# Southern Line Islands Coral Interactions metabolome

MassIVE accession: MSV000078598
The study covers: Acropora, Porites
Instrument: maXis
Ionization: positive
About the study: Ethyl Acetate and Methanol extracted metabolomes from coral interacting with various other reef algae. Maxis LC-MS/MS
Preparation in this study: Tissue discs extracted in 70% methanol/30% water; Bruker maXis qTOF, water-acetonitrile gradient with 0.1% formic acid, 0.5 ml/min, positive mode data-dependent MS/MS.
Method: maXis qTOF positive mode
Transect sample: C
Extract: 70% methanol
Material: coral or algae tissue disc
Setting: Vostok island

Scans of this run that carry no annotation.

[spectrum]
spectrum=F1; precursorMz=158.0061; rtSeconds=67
#mass	rel. int.
82.8867	32
88.9536	27
94.9630	14
95.0309	35
97.9615	37
100.8967	40
101.9510	26
102.0555	21
110.9809	22
115.9686	100
116.9703	23
120.0992	9
120.9390	31
122.0483	28
122.9448	31
124.9756	41
124.9991	30
127.0682	11
128.9620	28
133.9807	56
134.9749	11
135.9803	29
155.0648	24
156.0379	27

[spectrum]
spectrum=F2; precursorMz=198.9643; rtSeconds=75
#mass	rel. int.
96.9359	27
118.9286	30
121.9582	36
130.0174	27
134.9467	30
135.0396	40
138.9521	81
138.9837	38
139.9521	21
140.9616	33
144.9235	21
150.9556	23
154.9830	40
156.9647	100
158.9578	55
164.8813	37
167.9495	50
172.0339	40
174.9734	26
174.9938	34
175.9693	32
176.0538	27
176.9740	31
192.9763	21

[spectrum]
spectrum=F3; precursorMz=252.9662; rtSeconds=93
#mass	rel. int.
140.9140	27
155.9756	27
171.1212	29
172.9381	27
173.0533	26
181.0694	30
181.9248	24
183.0702	18
187.0475	24
191.9379	27
193.9422	25
195.9068	26
198.9319	57
199.9219	24
200.9476	37
207.0422	24
209.0028	34
210.9495	25
213.9200	29
215.7520	15
216.9422	82
216.9662	30
218.8826	27
228.0309	19
234.9135	39
234.9504	100
236.9480	23
237.9402	30

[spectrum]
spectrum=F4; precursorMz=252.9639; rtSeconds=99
#mass	rel. int.
123.9554	24
138.9695	19
156.9740	22
160.9160	18
168.9206	12
174.9858	17
181.9088	23
192.9375	24
196.9194	21
198.9289	100
199.0619	28
200.9435	24
201.1481	21
207.1368	20
212.9373	25
214.9519	18
216.9431	50
217.9340	24
218.9446	22
219.9264	15
225.9051	21
233.0900	15
234.9460	69
235.0357	9
235.0906	9
235.9461	22

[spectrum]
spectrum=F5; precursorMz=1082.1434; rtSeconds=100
#mass	rel. int.
143.0725	23
144.0811	81
145.0840	43
146.1769	21
161.1071	100
309.1059	8
646.7795	12
804.5828	20
830.1309	29
907.1376	23
935.5612	20
991.4725	13

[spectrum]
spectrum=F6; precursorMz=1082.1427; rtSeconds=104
#mass	rel. int.
118.0186	19
128.9302	3
135.8501	4
144.0780	68
145.0815	11
158.0805	17
161.1053	100
162.1099	19
283.1371	13
403.9191	6
759.6182	14
781.1289	8
813.6970	12
865.2562	13
944.9711	18
982.5736	12
998.8552	10
1080.1691	13

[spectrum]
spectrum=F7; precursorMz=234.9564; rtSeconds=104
#mass	rel. int.
61.9592	22
113.0196	31
122.9719	49
134.9423	42
134.9631	26
138.9610	35
140.9756	33
161.9602	37
170.9181	23
178.9518	37
180.9301	18
183.9787	30
184.9708	30
190.9437	39
193.9033	32
194.9246	39
198.9286	100
200.9206	32
208.9279	37
215.9449	50

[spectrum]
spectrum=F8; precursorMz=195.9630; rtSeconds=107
#mass	rel. int.
57.0745	17
101.9591	27
116.9337	18
118.9650	34
120.9535	24
122.9443	26
134.9454	28
136.9173	18
136.9461	22
136.9707	17
138.0561	28
138.9527	100
152.9555	17
156.9632	42
157.9682	16
163.9600	27
169.0155	27
174.9726	22
175.9667	36
180.0053	32

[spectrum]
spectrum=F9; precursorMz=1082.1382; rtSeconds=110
#mass	rel. int.
107.9635	17
129.0434	17
141.9914	18
144.0807	100
144.1626	4
145.0819	26
146.0687	11
161.0397	15
161.1076	89
162.0972	11
163.1099	16
353.2595	13
413.2854	12
702.6541	8
852.0942	19
922.9842	9
930.7705	6
943.9741	13
945.0090	14
992.2188	2

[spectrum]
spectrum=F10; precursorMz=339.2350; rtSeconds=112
#mass	rel. int.
111.1172	69
144.0814	80
144.9739	93
161.0651	56
162.7949	28
175.1360	11
210.9007	67
211.9106	81
223.0961	69
223.1258	48
224.9132	50
232.8501	83
233.9022	100
258.9323	98
261.0569	37
271.8719	81
277.8940	54
284.8716	70
292.8990	56
297.9138	100
312.9004	67

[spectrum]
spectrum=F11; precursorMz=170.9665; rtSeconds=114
#mass	rel. int.
72.9362	35
98.9827	48
116.9331	43
134.9426	100
134.9911	41
135.9455	39
142.9893	35
152.9482	32
153.0836	29
170.9627	36

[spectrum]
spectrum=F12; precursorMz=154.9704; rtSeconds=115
#mass	rel. int.
97.9568	29
106.9644	29
106.9912	25
109.0770	25
110.0853	20
114.9813	37
115.9680	42
116.9768	16
117.9302	20
118.9287	19
124.9731	51
128.0641	20
133.9821	100
134.9393	22
134.9611	24
135.0536	13
136.9289	19
152.0020	22
152.9580	19
153.0220	21

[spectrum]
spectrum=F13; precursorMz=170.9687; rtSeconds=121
#mass	rel. int.
88.9535	36
116.9302	41
119.9922	16
134.9409	100
142.9820	45
153.9489	28
158.0530	45
169.1767	35

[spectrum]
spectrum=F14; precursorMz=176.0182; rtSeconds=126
#mass	rel. int.
49.9416	27
106.9607	57
106.9911	32
107.9055	16
108.0399	12
110.0037	24
111.0080	25
115.9670	38
116.9735	57
120.9606	37
121.1045	9
122.9504	43
126.9671	27
128.9528	32
132.0015	29
134.9422	38
135.9267	25
136.9357	20
136.9683	32
138.9524	100
140.9599	49
140.9993	32
156.9587	61
157.9579	51
158.9685	18
160.1870	26
168.9179	40
174.1127	32

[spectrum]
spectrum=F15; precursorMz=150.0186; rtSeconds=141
#mass	rel. int.
107.0473	100

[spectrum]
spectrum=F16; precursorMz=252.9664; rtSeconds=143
#mass	rel. int.
94.0731	34
97.0635	26
122.9760	39
129.9745	41
134.9404	34
138.9605	22
146.9676	22
148.9479	22
152.9508	30
156.9755	33
166.1260	26
168.9262	28
174.9892	38
182.9172	43
183.9119	22
185.9337	27
192.8771	32
198.9318	81
199.9212	34
200.9454	72
204.9147	38
208.9232	27
216.9398	100
218.9480	32
230.9501	35
234.9547	56
236.9434	32
237.8887	30

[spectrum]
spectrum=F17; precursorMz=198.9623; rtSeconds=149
#mass	rel. int.
96.9358	31
97.9614	33
110.9367	28
112.8843	31
116.9292	35
119.0023	33
120.9496	28
122.9491	47
138.9510	100
139.9624	38
140.9562	33
154.9061	35
156.9611	67
157.9604	35
158.9601	37
174.9739	26
176.9803	41
177.9734	30
178.9146	40
188.9851	26

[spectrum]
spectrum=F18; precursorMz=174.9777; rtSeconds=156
#mass	rel. int.
106.9649	45
107.0905	37
115.0474	35
120.9361	33
120.9519	41
122.9489	27
123.0883	19
124.9746	43
138.9508	100
139.0095	51
140.9569	23
156.0304	24
156.9619	87
157.9806	40
158.9639	33
166.9604	34

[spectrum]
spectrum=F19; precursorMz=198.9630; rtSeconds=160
#mass	rel. int.
100.9528	27
103.9605	21
105.0714	26
106.9938	25
115.0603	38
115.9587	18
116.9361	21
116.9811	22
119.9576	22
120.9550	25
124.9503	22
125.0081	19
129.0209	23
138.9532	100
139.9852	19
140.9628	49
152.9581	18
156.9628	44
157.9633	27
158.9761	24
159.9683	31
169.0839	27
174.9734	88
176.9767	28
178.9815	22
182.9063	14

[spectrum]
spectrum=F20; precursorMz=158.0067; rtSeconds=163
#mass	rel. int.
88.9565	40
97.9575	40
97.9713	40
102.0535	40
106.9648	33
112.9584	21
115.9705	38
116.9336	28
124.9724	37
131.0725	30
133.9769	100
152.9554	28

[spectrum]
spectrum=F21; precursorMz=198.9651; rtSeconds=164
#mass	rel. int.
113.9102	35
117.9322	20
118.9394	30
120.9536	55
121.9493	35
128.9529	37
133.0073	35
134.9008	27
134.9424	57
138.9520	58
139.9426	27
140.9472	41
152.9578	38
154.9978	39
156.9649	100
157.9663	59
158.9544	36
158.9803	31
174.9769	56
176.9776	25
193.9839	28

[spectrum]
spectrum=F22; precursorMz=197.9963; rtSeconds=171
#mass	rel. int.
46.0269	26
106.9935	79
116.9324	25
116.9808	39
119.0869	36
125.9531	22
132.9773	33
133.0645	24
134.9422	65
136.9426	30
138.9496	22
139.9518	31
140.9448	47
150.9628	32
151.1929	7
154.0698	43
156.9625	79
158.9549	31
158.9725	38
159.9703	45
170.9597	27
174.9694	100
175.1541	25
175.9689	38
176.9631	28
178.0025	34

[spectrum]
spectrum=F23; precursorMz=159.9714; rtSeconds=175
#mass	rel. int.
98.9647	37
100.9886	28
106.9607	37
116.9751	100
125.9622	34
133.0188	24
134.9424	20
135.9477	31
143.9905	34
144.0741	32

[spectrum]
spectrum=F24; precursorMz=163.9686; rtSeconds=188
#mass	rel. int.
106.9607	39
133.9800	100
138.9484	26
142.9821	44
143.9595	45

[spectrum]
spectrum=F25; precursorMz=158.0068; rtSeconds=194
#mass	rel. int.
88.9498	59
114.0122	32
116.9337	30
120.9382	32
121.1331	30
128.9417	41
133.9793	46
134.9425	30
135.9733	43
138.9532	100
142.9821	34
151.0390	27
153.1672	14

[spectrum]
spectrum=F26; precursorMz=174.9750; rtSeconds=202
#mass	rel. int.
116.9464	11
116.9960	10
120.9521	31
122.9491	27
125.0045	34
128.1044	32
134.9389	29
138.9530	100
139.8883	8
139.9491	39
140.9567	36
144.0740	25
151.9428	55
156.9610	34
157.9554	32
158.9651	16
159.0052	8
166.9628	32
174.9780	67

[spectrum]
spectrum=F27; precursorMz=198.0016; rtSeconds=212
#mass	rel. int.
55.9539	28
67.0627	26
106.9938	19
116.9790	29
119.0481	18
120.9501	21
122.9514	20
135.0074	22
136.9733	24
138.9512	52
139.9875	18
140.9608	38
144.0815	27
146.9675	20
152.9507	28
156.9617	100
158.9672	67
174.9281	16
174.9675	33
174.9832	40
176.9689	19
194.0230	19

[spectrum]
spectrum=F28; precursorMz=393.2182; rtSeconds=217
#mass	rel. int.
95.0832	45
135.0002	37
136.0614	42
149.0193	100
153.0538	64
153.1006	66
168.1171	64
197.1010	9
225.1339	75
256.1405	36
274.8531	60
276.8497	36
277.1378	18
283.1641	42
284.0490	64
306.8774	55
307.1982	30
309.9112	60
313.3721	84
317.0258	72
335.7175	9
342.3874	55
359.1681	43
359.8889	61
368.9160	48
391.2002	78

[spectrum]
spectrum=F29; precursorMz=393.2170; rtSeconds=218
#mass	rel. int.
80.9378	21
148.9501	19
149.0211	25
180.0988	31
181.1045	16
186.9279	23
187.1021	22
193.0675	18
217.1138	17
218.0739	20
221.9856	15
224.1288	18
238.0726	19
239.1393	23
248.8856	21
264.8199	20
265.2054	14
276.8797	14
279.1429	19
279.8883	27
296.8978	28
297.1619	26
323.2078	17
325.2003	34
327.0046	14
351.8581	25
383.6873	22
393.2113	100

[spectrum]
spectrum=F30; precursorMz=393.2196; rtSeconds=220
#mass	rel. int.
102.9544	78
128.9554	72
149.0211	100
150.0576	76
164.9838	66
165.0605	70
165.1014	96
168.0684	60
192.0597	80
203.0187	74
214.9202	98
220.0626	76
231.1467	70
232.7441	78
238.0691	80
243.0489	64
269.0573	86
271.0295	68
271.7837	74
278.8508	82
293.1446	64
296.0894	78
305.1650	76
317.9591	80
327.1994	74
336.8862	68
346.1277	84
359.8972	86

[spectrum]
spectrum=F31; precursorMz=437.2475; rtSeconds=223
#mass	rel. int.
103.0512	64
110.0936	73
125.1126	100
126.0494	90
140.1452	63
155.0896	49
176.0406	98
180.1415	59
204.2112	93
227.1423	51
234.8924	73
243.8435	58
263.0802	64
292.8818	63
305.1715	51
313.0094	69
318.8607	81
329.7673	75
337.8325	56
338.1399	66
340.8315	68
350.8396	73
362.8364	68
371.2710	81
377.9042	80
378.8878	61
409.2130	61
435.1935	78

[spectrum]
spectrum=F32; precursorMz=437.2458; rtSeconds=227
#mass	rel. int.
120.0796	100
145.0146	69
167.1122	71
171.0667	73
178.0453	80
224.9011	62
249.0426	78
249.1305	62
252.0670	75
289.2553	89
295.0965	65
304.9316	82
307.1949	64
313.9080	100
317.1428	91
319.9028	65
321.1821	91
327.3429	93
327.9482	89
335.8891	82
338.9198	76
339.9025	65
356.8560	91
360.8563	87
369.2794	89
375.8486	87
384.2449	82
408.9271	69

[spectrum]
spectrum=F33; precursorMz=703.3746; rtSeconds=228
#mass	rel. int.
195.1080	19
213.1206	26
244.2570	30
245.1225	18
249.0363	23
274.0849	30
310.0971	14
310.1765	100
311.1855	70
312.1754	25
457.2024	19
525.8375	10
548.7697	23
552.6464	16
557.0345	21
565.9528	30
597.2988	17
603.1794	18
604.7055	17
609.6392	17
620.2704	23
628.3465	15
634.6785	21
636.4046	23
693.4359	19
700.3504	29
701.2039	15
701.7838	33

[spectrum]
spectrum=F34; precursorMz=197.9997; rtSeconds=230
#mass	rel. int.
96.8928	29
100.9546	36
109.0602	35
116.9314	75
116.9788	29
117.9387	27
118.9676	28
120.9531	62
138.9484	60
138.9681	70
142.0317	38
145.0169	32
154.9086	28
156.9643	33
157.0597	20
157.1660	13
159.0882	32
160.0763	29
174.9756	100
175.9710	37
190.9108	27

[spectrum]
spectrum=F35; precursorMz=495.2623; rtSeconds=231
#mass	rel. int.
101.0706	71
131.0224	76
136.0847	85
157.1087	93
170.0114	78
173.1319	80
187.0830	84
239.0099	78
245.1162	67
248.1136	71
274.1112	65
294.1263	65
300.1369	78
317.1888	75
330.0925	71
359.8549	71
362.3511	67
363.1662	73
366.8889	82
395.1831	69
418.8675	64
425.1394	93
428.7749	64
435.2282	100
436.6827	100
445.2673	100
446.1749	73
493.2291	67

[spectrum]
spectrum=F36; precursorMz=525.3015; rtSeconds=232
#mass	rel. int.
126.0494	56
129.1067	40
159.0807	48
195.0860	47
251.0127	40
252.8797	56
285.1168	37
287.1301	63
305.0741	41
321.1179	52
330.1794	38
344.9112	56
354.3076	79
378.8682	48
386.8946	42
388.8624	58
410.7645	41
419.8947	55
423.2334	51
431.8178	44
466.7764	52
474.3535	41
481.8124	53
485.3401	45
487.9657	42
505.2361	100
509.8904	51
523.2711	49

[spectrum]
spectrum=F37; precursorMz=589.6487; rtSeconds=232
#mass	rel. int.
133.0900	29
136.0731	34
147.0735	33
201.1219	100
202.1260	31
233.1113	31
242.0907	33
246.1796	35
261.1275	33
294.1537	39
343.1688	36
344.1724	36
397.9180	37
421.4746	45
424.0281	45
424.2044	38
429.8101	48
434.2034	56
461.4040	37
482.1576	34
483.8329	32
485.2217	48
493.8881	36
510.8167	31
532.9447	32
535.2537	29
556.1847	30
561.6854	30

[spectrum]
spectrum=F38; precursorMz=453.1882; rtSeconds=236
#mass	rel. int.
116.0700	12
136.0847	11
161.0952	15
232.9016	13
237.1059	13
247.0986	12
260.1120	11
262.0835	14
263.1203	31
265.1307	22
277.1325	37
295.1717	12
301.1377	14
303.1186	16
310.8404	13
321.1233	100
322.1239	38
323.1289	22
336.1443	13
338.1533	15
345.1320	13
357.3297	15
357.7889	11
358.8664	15
363.1361	12
365.1525	11
401.1163	11
409.1637	11

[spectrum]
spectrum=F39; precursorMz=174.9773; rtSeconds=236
#mass	rel. int.
100.9526	28
106.9916	16
108.9438	41
108.9750	39
111.0102	25
120.9382	22
124.0241	30
134.9447	38
138.9531	30
139.9520	21
152.0607	26
156.9618	100
164.0593	31
170.0711	18

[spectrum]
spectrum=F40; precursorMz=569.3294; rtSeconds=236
#mass	rel. int.
132.0816	100
142.0696	60
211.1144	50
332.0734	62
347.1696	47
356.1418	58
373.0716	50
387.8385	20
397.3225	35
418.8064	38
448.7515	62
456.1347	33
456.5344	28
488.8496	52
497.1088	60
512.2524	50
522.2971	57
528.0714	43
553.2453	70
561.5624	37
567.2271	63
567.3171	68

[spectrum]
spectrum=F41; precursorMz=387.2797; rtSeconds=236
#mass	rel. int.
109.1039	30
112.0590	30
125.0035	49
178.1196	48
194.1253	47
205.1275	100
206.1301	27
207.1425	29
212.9199	32
214.9139	38
215.1270	35
224.8623	38
226.9893	26
233.0079	32
240.9770	36
248.0572	41
265.8409	38
272.0851	29
287.1367	38
301.1308	29
312.1507	32
318.9636	50
321.9029	32
322.3601	52
324.8592	24
345.0035	24
368.9466	32
384.2525	26

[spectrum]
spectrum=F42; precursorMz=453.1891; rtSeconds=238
#mass	rel. int.
136.0847	15
159.1259	15
170.0581	14
205.1251	14
248.1096	21
260.1249	16
261.0792	15
263.1133	29
267.1374	16
277.1304	25
278.1195	14
284.9891	19
300.1163	14
321.1225	100
322.1204	14
323.1969	14
323.7983	14
338.1479	23
352.1604	15
363.1548	22
369.7844	17
372.8948	15
373.8448	15
382.9974	16
389.1606	14
436.1672	28
443.1155	14
451.2527	20

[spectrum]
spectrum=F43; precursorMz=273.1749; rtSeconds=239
#mass	rel. int.
107.0863	34
121.0629	38
125.0435	30
129.8245	25
138.9648	35
160.9866	38
175.1437	25
182.9410	34
184.1085	34
185.1231	100
186.1232	35
187.0666	32
192.9319	29
198.1306	26
198.9253	40
201.1141	27
202.8849	48
208.1060	28
208.9338	34
212.9285	31
212.9750	35
216.9369	74
232.9653	34
234.9575	46
244.9386	29
256.1596	30
256.1819	30
259.9258	38

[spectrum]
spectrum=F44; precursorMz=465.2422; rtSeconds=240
#mass	rel. int.
62.8839	60
143.0844	49
158.0806	62
169.0784	59
209.1266	52
214.0481	44
263.1122	70
281.1815	48
286.1392	63
336.9183	48
337.2428	75
339.8582	76
341.8719	57
359.0435	73
368.8586	49
370.1249	57
370.8835	49
374.8188	51
390.0011	65
390.8348	62
404.8399	100
406.4955	86
421.8053	71
423.2372	48
428.8654	46
446.9487	56
460.1903	49
463.2138	62

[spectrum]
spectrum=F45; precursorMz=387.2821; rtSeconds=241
#mass	rel. int.
135.0788	17
177.0876	20
178.1327	17
203.8385	20
205.1303	100
206.1353	26
219.8583	19
227.9527	20
233.9170	20
239.0928	15
245.0600	24
254.0931	20
254.9504	24
264.8616	19
269.9126	19
272.1144	24
272.8799	19
273.1364	15
274.8892	24
277.8273	11
287.8384	13
297.9924	15
325.1568	15
329.8970	22
333.8746	20
336.9072	14
355.1919	20
370.8871	16

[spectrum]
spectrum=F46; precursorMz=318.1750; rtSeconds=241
#mass	rel. int.
128.9935	29
157.1011	30
178.1194	26
180.9435	17
204.1370	32
205.1300	100
205.1762	23
206.1410	42
212.1479	25
214.0102	22
222.8907	23
227.9346	33
230.0822	23
234.8921	24
235.9334	29
242.9086	21
249.1397	31
252.1805	21
258.9191	33
265.1370	16
269.9289	48
273.9232	38
274.9057	27
276.8925	22
291.8979	18
298.1745	28
316.1898	27
316.2196	29

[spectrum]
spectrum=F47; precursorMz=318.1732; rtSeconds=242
#mass	rel. int.
135.0928	39
136.0684	35
140.9238	19
145.0026	19
152.8496	29
153.0440	23
183.0622	23
190.0484	27
205.1303	82
206.1240	30
211.0884	40
232.9107	28
236.9038	24
238.8869	27
239.1361	28
243.2130	26
243.8435	31
247.0864	31
252.0701	37
252.9936	35
253.9093	37
256.1629	24
257.9275	25
258.8905	37
271.0978	32
272.1048	23
291.1302	29
316.1936	100

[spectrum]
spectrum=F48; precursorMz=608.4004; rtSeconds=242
#mass	rel. int.
109.0997	100
117.0951	58
130.0854	85
133.0785	44
159.0054	67
177.1143	84
181.0963	85
187.0885	60
202.0920	58
279.1295	49
312.1613	56
324.1530	60
370.8836	45
402.8362	42
402.9241	76
410.1716	42
428.8244	45
438.0813	56
447.9677	42
478.8243	76
480.8560	55
496.9758	35
502.8141	40
523.2619	75
527.6371	89
529.2751	71
541.3120	40
592.3620	56

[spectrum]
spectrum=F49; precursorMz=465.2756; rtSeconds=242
#mass	rel. int.
111.0458	34
112.0886	50
160.1342	41
181.0910	53
227.1093	36
227.1393	31
227.1903	34
242.1990	32
255.9622	44
263.0510	33
265.0951	35
265.8831	32
291.1472	48
308.9520	42
309.0919	35
318.3952	40
319.2303	35
322.9179	54
330.8487	61
337.2546	100
338.2349	32
350.7798	36
375.3625	33
398.3388	44
410.8329	34
412.2825	41
450.1482	36
462.8115	34

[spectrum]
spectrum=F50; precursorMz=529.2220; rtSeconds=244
#mass	rel. int.
123.1170	39
129.0999	36
136.0035	32
136.0708	28
186.0907	29
194.0172	42
195.1055	42
199.1855	31
204.9798	27
249.9071	32
265.1406	42
267.1569	39
285.1000	31
293.1373	36
321.1192	100
323.9632	27
338.1525	36
338.8832	36
339.1471	36
345.1737	35
362.2187	32
374.9270	35
381.0874	45
438.1939	33
442.4957	30
463.3084	32
512.2122	32
526.7781	28

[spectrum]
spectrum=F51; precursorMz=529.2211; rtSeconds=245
#mass	rel. int.
146.0590	42
177.0904	32
191.0952	39
197.9094	45
212.0901	30
220.0740	31
239.0591	38
248.1043	33
312.8826	38
321.1238	100
322.1244	30
338.1530	35
339.1469	30
341.8316	33
343.1134	31
358.6779	56
363.8416	38
370.8759	35
378.8758	30
399.7781	36
411.1557	33
437.8480	41
467.2192	44
476.8100	51
484.1787	50
485.8399	42
485.9803	48
502.2015	41
